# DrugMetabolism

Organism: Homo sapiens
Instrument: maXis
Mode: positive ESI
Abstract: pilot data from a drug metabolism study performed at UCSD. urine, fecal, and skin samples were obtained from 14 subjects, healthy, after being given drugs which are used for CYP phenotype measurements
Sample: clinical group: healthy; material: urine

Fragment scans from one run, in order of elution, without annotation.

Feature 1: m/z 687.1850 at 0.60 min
615.8111;32
528.9843;36
521.1268;76
482.8912;31
477.9178;38
377.9971;52
358.0135;34
356.0939;178
355.0841;599
344.0565;38
341.9852;90
319.0444;59
316.1024;31
274.0041;40
270.9284;43
230.0624;41
208.0536;67
207.0490;605
206.9881;31
190.0375;187
189.0372;999
189.0038;92

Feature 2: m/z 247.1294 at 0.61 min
247.1296;999
231.1055;43
230.1019;245
229.1342;20
201.1251;52
185.0946;35
184.0963;186
156.1009;46
130.0479;148
119.0880;45
118.0841;696
113.0163;16
84.0413;49
84.0270;16

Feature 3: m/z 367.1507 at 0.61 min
367.1518;994
365.1330;127
350.1245;164
349.1425;189
332.1134;501
294.1342;186
276.1243;230
258.1148;187
254.0833;169
248.1112;142
247.1095;871
231.0845;146
230.0830;999
229.0972;361
212.0700;169
205.0985;196
202.0864;276
188.0677;238
185.0773;150
170.0594;174
156.0786;200
144.0775;140

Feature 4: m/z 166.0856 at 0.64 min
166.0854;568
149.0566;55
131.0460;29
121.0828;53
120.0786;999
110.0333;21

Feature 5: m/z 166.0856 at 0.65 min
166.0857;500
149.0591;51
131.0467;33
121.0826;53
120.0786;999
110.0331;23

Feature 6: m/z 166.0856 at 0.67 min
166.0856;625
149.0586;57
131.0475;30
121.0825;38
120.0788;999

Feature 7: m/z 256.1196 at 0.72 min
256.1175;999
241.0488;74
239.1453;61
238.1422;55
204.9745;58
197.1677;135
197.0444;367
193.1324;74
190.0735;110
176.9614;52
175.0295;87
172.9504;77
169.0714;68
165.0859;126
163.1106;81
144.0988;71
134.0858;61
116.9929;68
113.0877;81
113.0213;100
90.9733;58
85.0236;367

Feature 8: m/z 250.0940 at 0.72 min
250.0941;772
233.1225;44
233.0002;110
232.1545;40
232.0931;77
232.0205;59
222.9374;64
203.0484;81
189.0383;51
178.0737;51
175.0444;121
167.0655;62
167.0380;53
164.9857;48
136.0611;999
136.0264;42

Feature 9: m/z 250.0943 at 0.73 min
250.0958;999
232.1302;28
232.0823;97
231.0403;41
213.9244;39
203.1857;33
199.9727;35
177.0543;28
162.0649;31
137.0627;104
136.0598;802
119.0357;36
83.0055;56

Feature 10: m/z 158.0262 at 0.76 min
158.0243;999
153.0026;32
141.9578;58
139.0602;33
124.9970;82
116.0693;40
115.9621;37
113.9606;40
113.0267;35
112.0715;90

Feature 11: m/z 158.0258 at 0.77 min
158.0263;999
153.9551;59
140.0678;160
139.0005;21
136.9119;24
130.0837;16
112.0726;21
106.9897;37
100.0719;21
98.0573;48

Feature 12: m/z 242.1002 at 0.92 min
242.1029;999
232.9793;35
225.0061;41
224.0773;45
221.0019;37
219.9325;35
213.9202;35
212.9821;35
196.9589;41
184.0623;183
182.9908;51
170.0903;39
163.0692;37
162.9430;49
150.0880;51
149.0898;37

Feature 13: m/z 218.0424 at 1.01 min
218.0433;999
215.0212;31
201.0966;38
190.9509;42
189.0442;37
176.0929;37
172.9477;38
157.0850;37
139.0051;37
121.0251;70
115.0060;46
105.0360;31

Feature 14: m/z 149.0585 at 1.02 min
149.0593;999
137.0253;51
133.0481;58
119.9404;43
105.0336;193

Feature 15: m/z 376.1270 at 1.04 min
203.0535;48
197.0630;31
196.0615;688
186.0571;23
182.0757;53
181.0713;915
165.0557;21
149.0575;44
138.0636;33
122.0317;42
121.0265;999

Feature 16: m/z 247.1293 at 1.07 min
247.1296;918
230.1003;64
229.0850;47
228.9760;49
216.0529;62
212.0970;51
202.1187;70
201.1234;999
182.0829;45
182.0612;53
174.1163;34
156.0668;49
155.1124;47
133.1014;68
133.0764;47
132.0999;675
108.0411;38
86.0934;376

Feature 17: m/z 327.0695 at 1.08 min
327.0704;963
313.0739;33
299.8971;33
273.0508;64
267.2701;33
267.0844;31
238.0090;34
224.0698;39
217.0308;31
213.0307;34
199.0255;83
194.1056;51
182.0128;38
181.0702;34
172.0802;60
169.0378;41
152.0403;41
151.0353;999
149.0581;38
142.9563;36
135.0628;41
114.0653;47

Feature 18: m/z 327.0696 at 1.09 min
327.0703;999
317.0124;39
307.0047;45
277.0408;60
271.0359;37
251.0284;58
242.1402;43
231.0429;43
230.9380;41
230.8693;56
199.0195;95
196.9488;45
169.0450;226
155.0745;64
154.0942;58
152.0374;86
151.0331;820
145.0468;41
130.0502;37
124.0746;34
116.0103;54
114.0424;43

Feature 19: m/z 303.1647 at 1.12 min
303.1634;140
263.0571;68
261.0070;58
256.9371;68
244.0951;64
225.0772;102
221.9752;44
205.1207;80
205.0735;46
202.9990;52
197.0800;60
187.1051;88
141.9608;48
141.0534;52
141.0190;58
136.9123;52
129.0526;999
127.0422;44
113.0552;58
113.0241;122
103.0391;62
85.0243;44

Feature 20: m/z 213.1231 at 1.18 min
213.1248;999
203.0366;36
195.1208;143
191.9795;28
186.9881;61
183.9080;33
183.0338;45
182.1162;26
178.0293;26
177.0997;201
170.9957;48
170.9229;33
170.0123;50
167.1147;45
153.9527;36
151.0875;45
151.0020;34
150.0643;44
149.1083;31
137.0591;41
135.0885;90
123.0893;25

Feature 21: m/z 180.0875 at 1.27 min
180.0864;999
177.0156;34
175.9615;36
173.0234;55
168.0182;75
165.0359;53
163.9621;63
163.0580;71
157.0340;51
156.0300;67
155.0164;93
150.0000;63
121.0276;261
113.9828;69
79.0514;55

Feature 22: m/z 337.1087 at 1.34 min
335.1163;186
331.0416;112
327.8728;130
298.8925;118
296.9566;285
267.0797;137
233.0733;155
161.0228;99
145.0190;205
143.0177;999
141.0147;99
139.0755;174

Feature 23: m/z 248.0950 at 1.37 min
248.0959;516
233.0603;81
232.0680;168
231.0683;999
231.0089;47
212.0789;67
203.0469;82
202.1302;52
201.1221;334
171.0630;285
157.0370;59
153.0541;142
143.0125;44
141.0988;47
137.0610;35
135.0412;212
132.1009;35
130.0473;55
125.0451;58
107.0473;40
86.0937;189
84.0507;58

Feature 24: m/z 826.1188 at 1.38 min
698.0850;23
624.0294;31
623.0309;126
622.2363;26
622.1031;41
622.0265;999
621.9167;21
587.1563;28
558.0146;31
536.1435;29
508.9803;27
498.1036;21
418.9376;23
393.9555;25
363.0021;25
278.9143;26
247.9416;29
206.1021;109
205.0968;332
188.0700;114
146.0562;44

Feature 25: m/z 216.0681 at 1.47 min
216.0708;167
197.0749;44
191.9879;23
187.1194;25
183.0812;33
153.1472;28
152.1026;66
151.0975;999
137.0789;23
136.0736;148
135.0633;79
130.0856;28

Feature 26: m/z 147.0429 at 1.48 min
147.0441;999
130.0874;52
128.0085;95
119.0506;212

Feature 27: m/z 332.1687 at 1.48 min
332.1687;511
330.1479;68
329.0157;47
310.9932;32
293.9588;31
292.9851;42
272.9648;40
266.1768;36
255.1095;29
255.0833;49
241.0971;50
235.0636;36
214.0824;35
213.0859;78
209.0159;31
180.0291;38
169.0575;29
149.0597;999
135.0595;42
129.0497;50
106.0337;32
105.0305;42

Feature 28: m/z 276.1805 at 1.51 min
276.1815;999
256.8925;82
254.8901;51
234.8972;65
217.1034;308
199.0773;82
174.9512;54
147.0434;48
145.1041;85
145.0488;161
132.9709;76
128.0665;144
119.0475;82
115.0760;99
97.0768;73
85.0244;282

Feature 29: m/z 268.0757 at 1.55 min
268.0761;702
182.0467;135
181.0424;999
179.0262;22
166.0190;27
88.0359;21

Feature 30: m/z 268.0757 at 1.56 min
268.0756;663
183.0365;29
182.0458;111
181.0425;999

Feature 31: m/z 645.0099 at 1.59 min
641.8364;687
570.7108;780
567.9410;687
563.0939;531
549.0349;562
545.0990;500
533.2838;749
483.9671;531
446.9442;656
446.8442;531
426.8632;812
407.8837;624
368.0534;999
332.1637;687
290.0560;905
274.9413;718
249.9803;562
149.0583;718

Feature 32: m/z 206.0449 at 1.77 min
206.0420;999
189.0714;61
188.0371;68
178.0687;116
178.0476;398
161.0386;91
160.0417;55
144.9923;65
116.9927;55

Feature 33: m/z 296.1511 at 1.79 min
296.1513;999
281.0520;100
268.7270;41
254.0349;41
246.9801;65
237.0757;184
232.9810;51
222.0356;47
214.9551;47
186.9371;45
144.1006;45
137.0556;43
85.0245;211

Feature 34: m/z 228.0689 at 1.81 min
228.0685;999
210.0590;49
209.1403;73
199.0742;61
198.0730;221
198.0189;78
197.0412;75
186.9524;82
180.0684;78
152.0419;70
151.0423;92
150.0580;82
148.9787;49
128.9479;53
116.0663;136
86.0950;112

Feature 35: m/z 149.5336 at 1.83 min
132.0021;726
121.0629;908
105.0265;999

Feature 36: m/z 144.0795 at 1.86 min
144.0799;999
120.0156;53
104.0087;109
84.9552;69

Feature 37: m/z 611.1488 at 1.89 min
611.1450;999
606.1287;67
549.5598;87
534.9952;67
531.8467;63
517.8471;84
514.8385;63
490.1349;378
445.1397;94
444.1437;97
382.0729;90
314.0972;60
312.0540;97
299.0599;67
283.1403;74
283.1015;57
282.1236;80
277.0727;80
195.0671;90
148.0594;90
136.9247;53
135.0528;77

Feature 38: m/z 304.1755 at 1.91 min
304.1762;999
285.1064;22
284.1339;23
283.1354;25
276.0612;21
258.0791;22
245.1010;101
244.0373;22
243.0632;23
238.0931;29
227.0959;71
213.1060;24
200.9649;23
200.1291;24
174.0217;28
173.0696;25
165.1022;36
149.0644;38
127.0765;44
126.0599;36
125.0579;135
85.0254;43

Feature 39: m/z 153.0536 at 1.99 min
153.0521;999
150.0313;45
126.0602;43
125.0559;395
120.0337;67
111.0409;97
107.0487;45
93.0311;92

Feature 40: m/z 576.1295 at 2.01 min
417.0848;48
416.0869;190
415.0829;999
398.0760;58
397.0716;372
371.0894;31
358.0653;25
345.1111;44
327.1028;64
272.0445;21
254.0351;172
237.0285;27
236.0227;104
221.0789;25
218.0122;42
210.0449;73
192.0336;71
180.0659;24
174.0213;67

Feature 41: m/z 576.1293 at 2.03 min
433.0922;26
417.0860;34
416.0853;194
415.0829;999
398.0739;87
397.0724;318
371.0932;44
358.0603;23
345.1138;42
327.1037;56
272.0446;30
254.0348;133
236.0244;90
218.0125;44
210.0429;27
192.0340;49
180.0651;34
174.0224;31

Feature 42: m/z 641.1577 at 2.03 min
641.1599;999
521.1406;93
520.1390;363
490.1817;23
489.1798;63
474.1521;37
466.1224;25
465.1237;95
345.1159;28
344.1085;171
315.1487;22
315.1233;30
314.1442;59
313.1422;617
312.1347;34
299.1215;33
298.1208;223
284.1416;29
283.1324;25
202.0443;45
178.0752;29
165.0637;38

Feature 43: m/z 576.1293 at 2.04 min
417.0859;53
416.0857;195
415.0826;999
398.0772;86
397.0719;446
371.0933;38
345.1111;31
327.0997;35
272.0428;33
254.0340;153
236.0238;142
228.0514;24
218.0117;47
210.0464;45
192.0326;51
180.0660;57
174.0206;35

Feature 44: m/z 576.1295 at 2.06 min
419.0698;25
417.0817;53
416.0851;230
415.0826;999
398.0777;72
397.0714;366
371.0967;27
353.0859;28
345.1115;31
327.1019;37
272.0447;36
255.0362;26
254.0333;164
236.0233;163
228.0543;30
218.0122;53
210.0430;62
192.0341;52
180.0662;27
174.0200;36

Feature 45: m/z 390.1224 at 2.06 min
390.1228;999
357.2000;32
339.1937;27
339.1643;14
329.1017;17
309.1772;82
216.1227;21
214.0911;310
214.0568;16
211.0835;19
210.0821;20
202.0471;16
198.1042;16
197.0736;14
196.0783;62
182.0573;15
180.0669;14
166.0833;18
150.0923;27
137.0832;25
121.0293;41
76.0728;15

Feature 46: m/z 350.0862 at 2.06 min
350.0883;151
348.2054;63
348.1428;52
348.0928;31
291.1176;31
261.1480;38
254.0303;27
251.0721;41
228.1364;36
224.1044;29
217.1288;50
210.0457;27
181.0128;29
180.0602;27
174.0511;999
174.0208;42
172.0984;25
159.1029;31
159.0877;31
128.0318;27
123.0311;38
105.0306;31

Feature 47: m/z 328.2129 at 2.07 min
328.2129;999
326.0367;92
312.0870;37
295.0163;47
283.1178;40
269.1377;37
262.0250;43
251.1308;270
240.0920;43
207.0460;62
197.1291;45
192.0325;39
181.0316;57
167.1063;102
163.0974;39
156.0970;37
153.0734;70
152.0690;544
149.0962;68
110.0573;95
103.0350;44
85.0245;137

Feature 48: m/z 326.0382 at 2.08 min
326.0383;999
310.0234;49
309.0283;54
308.0285;323
296.0250;27
295.0182;84
280.9967;35
280.0288;40
279.9967;95
279.0244;29
265.0055;26
263.9994;47
262.0220;29
261.0307;118
260.0244;66
246.0469;74
235.0405;33
234.0363;43
233.0358;179
232.0255;26
152.0686;125
130.0495;28

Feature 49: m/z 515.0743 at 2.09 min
497.9850;46
438.1168;46
436.1160;139
435.1109;178
430.0790;43
426.1091;43
415.0687;66
398.0930;64
363.0868;80
355.9846;77
338.1107;170
337.1063;999
335.0960;107
315.0951;48
314.0981;107
283.1297;190
282.1267;104
271.0135;51
236.9978;91
180.0488;64
145.0623;67
105.0225;56

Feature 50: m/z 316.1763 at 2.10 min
316.1767;878
314.0887;42
300.0053;87
279.1168;54
259.0091;45
257.0964;56
240.0682;52
239.0919;146
232.9395;45
210.0414;45
205.1143;60
202.0494;43
201.1233;47
174.0150;61
155.0711;40
150.0579;45
149.0579;999
137.0551;58
121.0597;43
117.9595;47
89.0537;43
85.0249;43

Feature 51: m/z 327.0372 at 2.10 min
325.1028;191
309.0479;126
308.0306;999
295.0238;677
280.0336;135
279.9960;299
279.0232;355
267.0900;247
264.9952;121
264.1548;154
261.0328;308
246.0445;201
240.0361;140
239.0564;135
235.9772;149
233.0389;546
232.0185;191
225.1240;135
197.0208;196
152.0707;252
114.0630;126
113.0059;154

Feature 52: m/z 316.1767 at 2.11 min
316.1763;999
298.2543;24
294.0973;20
272.7366;26
258.1056;30
255.9245;22
252.9142;18
239.0852;39
236.9996;19
230.0796;24
209.9845;17
174.0854;18
173.0794;29
155.0697;61
150.0624;79
149.0597;519
144.0972;17
137.0545;23
111.0730;18
91.0542;20
85.0620;19
85.0255;29

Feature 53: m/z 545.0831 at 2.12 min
474.0927;79
467.1322;93
466.1292;295
465.8132;113
465.1250;999
443.0393;68
424.0644;101
400.0684;68
399.0973;73
379.0768;118
365.1342;141
344.1053;276
343.9938;82
343.1524;82
314.1465;281
313.1695;90
313.1387;408
312.1356;563
299.1228;158
298.1234;155
273.0514;73
239.0774;79

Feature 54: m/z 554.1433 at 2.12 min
554.1425;137
552.1826;87
533.1678;78
474.5523;117
432.6832;100
398.1881;70
351.0120;137
341.1012;234
338.1751;70
338.0994;73
337.1049;176
332.1155;70
250.1232;73
215.0841;81
214.0547;999
202.0632;126
199.0246;117
196.0406;321
185.1048;75
184.0973;162
177.0564;100
166.0699;70

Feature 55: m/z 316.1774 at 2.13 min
316.1792;919
314.1523;54
283.1356;49
246.9680;64
240.0921;62
239.0898;85
201.0460;58
187.1105;58
182.0414;89
155.0718;49
150.0609;83
149.0587;999
145.0461;62
144.0942;80
143.0679;47
141.0890;50
138.0555;43
137.0596;177
129.0760;50
111.0832;81
105.0302;60
85.0257;45

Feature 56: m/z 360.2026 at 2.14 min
360.2035;999
314.1953;179
312.1527;31
256.1399;33
255.1297;33
252.1095;35
238.0591;36
237.1112;142
226.0766;38
206.0892;33
199.0940;46
192.0452;33
185.9991;30
185.1207;30
182.0809;34
167.0695;56
164.0793;36
163.0764;53
141.0144;31
110.0710;33
107.0475;29
85.0239;34

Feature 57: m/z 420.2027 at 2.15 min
420.2027;999
245.1731;23
244.1701;124
227.1430;6
201.1268;30
199.1114;27

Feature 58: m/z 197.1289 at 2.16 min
197.1287;999
180.0356;55
176.0184;44
175.9746;88
172.9708;44
172.9524;47
169.1366;194
157.9990;60
154.9401;52
89.0563;77

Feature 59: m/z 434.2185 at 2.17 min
434.2183;999
259.1891;41
258.1855;213
201.1268;18
199.1122;16

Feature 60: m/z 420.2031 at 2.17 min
420.2032;999
287.1337;6
245.1712;26
244.1694;178
227.1441;12
202.1332;6
201.1255;27
200.1176;13
199.1138;32

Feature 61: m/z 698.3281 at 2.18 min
436.2249;46
435.2223;287
434.2178;999
258.1860;106

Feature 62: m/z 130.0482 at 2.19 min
130.0480;999
102.0519;13
85.0437;21
84.0411;492
83.0563;28

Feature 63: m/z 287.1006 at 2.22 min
287.1012;999
284.0583;7
271.0818;15
270.0750;115
261.0915;6
252.1565;6
247.0800;7
242.0823;29
232.1127;6
175.0987;5
169.0579;35
159.0373;9
152.0305;8
151.0464;26
141.0695;5
132.0141;7
124.0526;5
123.0507;24
121.0622;6
119.0847;7
